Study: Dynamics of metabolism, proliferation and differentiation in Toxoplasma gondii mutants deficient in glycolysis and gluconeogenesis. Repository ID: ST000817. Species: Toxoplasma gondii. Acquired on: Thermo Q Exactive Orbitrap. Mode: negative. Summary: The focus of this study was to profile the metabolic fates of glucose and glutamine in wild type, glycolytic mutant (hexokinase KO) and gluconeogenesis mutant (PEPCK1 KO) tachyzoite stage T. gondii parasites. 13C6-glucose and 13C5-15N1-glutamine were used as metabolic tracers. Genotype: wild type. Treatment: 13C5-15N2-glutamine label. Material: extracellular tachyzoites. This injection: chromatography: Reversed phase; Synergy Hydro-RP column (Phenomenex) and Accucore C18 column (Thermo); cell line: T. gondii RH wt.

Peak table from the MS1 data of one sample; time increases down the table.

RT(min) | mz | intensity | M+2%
17.11 | 911.567 | 5.1e4 | -
17.11 | 181.071 | 4.4e4 | -
17.11 | 394.297 | 4.0e4 | -
17.11 | 132.922 | 1.7e5 | -
17.11 | 943.509 | 3.8e4 | -
17.12 | 341.000 | 5.6e4 | -
17.12 | 137.035 | 3.8e4 | -
17.13 | 383.143 | 2.1e5 | -
17.13 | 731.479 | 1.1e5 | -
17.13 | 438.300 | 5.9e4 | -
17.13 | 406.252 | 5.2e4 | -
17.13 | 253.127 | 4.4e4 | -
17.13 | 127.003 | 3.7e4 | -
17.13 | 409.344 | 3.6e4 | -
17.13 | 129.018 | 9.0e4 | -
17.14 | 364.004 | 5.4e4 | -
17.14 | 345.930 | 4.2e4 | -
17.14 | 257.212 | 4.8e4 | -
17.14 | 394.976 | 4.6e4 | -
17.14 | 441.102 | 4.5e4 | -
17.14 | 211.097 | 4.0e4 | -
17.14 | 844.948 | 3.6e4 | -
17.14 | 416.281 | 3.5e4 | -
17.15 | 162.930 | 4.0e4 | -
17.15 | 244.200 | 5.7e4 | -
17.16 | 337.142 | 3.8e4 | -
17.16 | 456.288 | 3.7e4 | -
17.16 | 173.978 | 5.2e4 | -
17.17 | 243.196 | 3.2e5 | -
17.17 | 532.302 | 3.8e4 | -
17.17 | 406.289 | 3.8e4 | -
17.17 | 199.061 | 3.5e4 | -
17.17 | 147.029 | 4.8e4 | -
17.17 | 165.041 | 4.3e4 | -
17.18 | 857.677 | 4.7e4 | -
17.18 | 280.983 | 4.6e4 | -
17.19 | 444.973 | 6.9e4 | -
17.19 | 179.034 | 5.5e4 | -
17.19 | 152.886 | 5.4e4 | -
17.20 | 702.562 | 3.9e4 | -
17.20 | 317.840 | 3.5e4 | -
17.20 | 193.035 | 3.5e4 | -
17.20 | 463.303 | 1.8e5 | -
17.20 | 913.581 | 4.0e4 | -
17.20 | 831.661 | 3.8e4 | -
17.21 | 241.108 | 3.6e4 | -
17.21 | 108.006 | 3.4e4 | -
17.21 | 255.233 | 3.9e4 | -
17.21 | 355.959 | 3.9e4 | -
17.22 | 503.341 | 4.3e4 | -
17.22 | 230.986 | 3.4e4 | -
17.22 | 252.851 | 4.6e4 | -
17.22 | 410.162 | 4.3e4 | -
17.22 | 101.023 | 3.8e4 | -
17.22 | 490.146 | 3.6e4 | -
17.23 | 132.922 | 1.9e5 | -
17.23 | 389.256 | 1.0e5 | -
17.23 | 438.300 | 6.0e4 | -
17.23 | 327.254 | 5.6e4 | -
17.23 | 353.249 | 5.3e4 | -
17.23 | 433.187 | 4.2e4 | -
17.23 | 751.540 | 3.5e4 | -
17.23 | 137.917 | 3.5e4 | -
17.23 | 495.300 | 3.4e4 | -
17.23 | 566.329 | 1.5e5 | -
17.23 | 173.978 | 5.4e4 | -
17.23 | 119.975 | 4.9e4 | -
17.23 | 166.050 | 3.4e4 | -
17.24 | 173.045 | 9.0e4 | -
17.24 | 213.113 | 5.2e4 | -
17.24 | 526.332 | 3.6e4 | -
17.24 | 129.018 | 8.3e4 | -
17.24 | 152.034 | 5.0e4 | -
17.24 | 228.798 | 3.9e4 | -
17.24 | 139.075 | 3.7e4 | -
17.24 | 158.081 | 3.5e4 | -
17.25 | 469.283 | 2.0e5 | -
17.25 | 889.574 | 4.9e4 | -
17.25 | 678.979 | 4.8e4 | -
17.25 | 285.244 | 4.0e4 | -
17.25 | 763.542 | 3.8e4 | -
17.25 | 644.559 | 5.0e4 | -
17.26 | 132.922 | 1.9e5 | -
17.26 | 194.837 | 3.8e4 | -
17.26 | 496.321 | 5.0e4 | -
17.26 | 271.192 | 3.5e4 | -
17.27 | 221.903 | 5.9e4 | -
17.27 | 227.129 | 4.5e4 | -
17.27 | 211.097 | 3.5e4 | -
17.27 | 544.967 | 9.7e4 | -
17.27 | 179.034 | 6.1e4 | -
17.27 | 726.964 | 5.6e4 | -
17.27 | 244.985 | 5.4e4 | -
17.27 | 487.211 | 4.3e4 | -
17.27 | 215.092 | 4.3e4 | -
17.27 | 545.301 | 4.0e4 | -
17.27 | 530.287 | 3.8e4 | -
17.27 | 188.100 | 3.7e4 | -
17.28 | 118.899 | 8.6e4 | -
17.28 | 168.989 | 6.7e4 | -
